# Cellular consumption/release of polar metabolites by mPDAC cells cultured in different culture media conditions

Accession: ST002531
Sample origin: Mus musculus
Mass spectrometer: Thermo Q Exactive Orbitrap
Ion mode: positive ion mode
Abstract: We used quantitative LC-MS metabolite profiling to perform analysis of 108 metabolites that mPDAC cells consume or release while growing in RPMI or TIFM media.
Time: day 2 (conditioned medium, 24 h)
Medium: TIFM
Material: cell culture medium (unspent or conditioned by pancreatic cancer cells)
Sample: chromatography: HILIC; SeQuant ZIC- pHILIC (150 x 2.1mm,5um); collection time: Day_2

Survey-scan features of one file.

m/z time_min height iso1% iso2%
84.081 14.11 5.1e5 6 -
212.106 14.11 1.1e5 - -
266.135 14.11 9.3e4 - -
135.103 14.11 7.8e4 - -
199.170 14.11 5.4e4 - -
186.113 14.11 4.9e4 - -
865.327 14.11 4.8e4 - -
289.054 14.11 4.4e4 - -
175.116 14.11 4.2e4 - -
297.042 14.11 4.1e4 - -
148.110 14.13 2.5e5 - -
130.082 14.13 1.4e5 - -
147.123 14.13 7.6e4 - -
364.222 14.13 7.6e4 - -
315.159 14.13 4.9e4 - -
174.128 14.13 4.4e4 - -
131.084 14.13 4.1e4 - -
149.060 14.13 3.9e4 - -
130.092 14.15 1.1e5 - -
160.181 14.15 7.3e4 - -
135.123 14.15 6.9e4 - -
424.043 14.15 6.7e4 - -
197.097 14.15 5.4e4 - -
92.071 14.15 5.2e4 - -
122.082 14.15 4.1e4 - -
275.278 14.15 4.0e4 - -
173.093 14.15 4.0e4 - -
405.200 14.17 5.6e4 - -
196.081 14.17 5.2e4 - -
100.076 14.17 4.4e4 - -
161.097 14.19 9.8e4 - -
147.081 14.19 5.7e4 - -
147.100 14.19 5.2e4 - -
155.118 14.19 3.9e4 - -
147.132 14.23 5.8e4 - -
145.986 14.23 4.0e4 - -
228.099 14.23 3.8e4 - -
388.343 14.25 3.9e4 - -
104.067 14.27 5.8e4 - -
262.125 14.29 6.1e4 - -
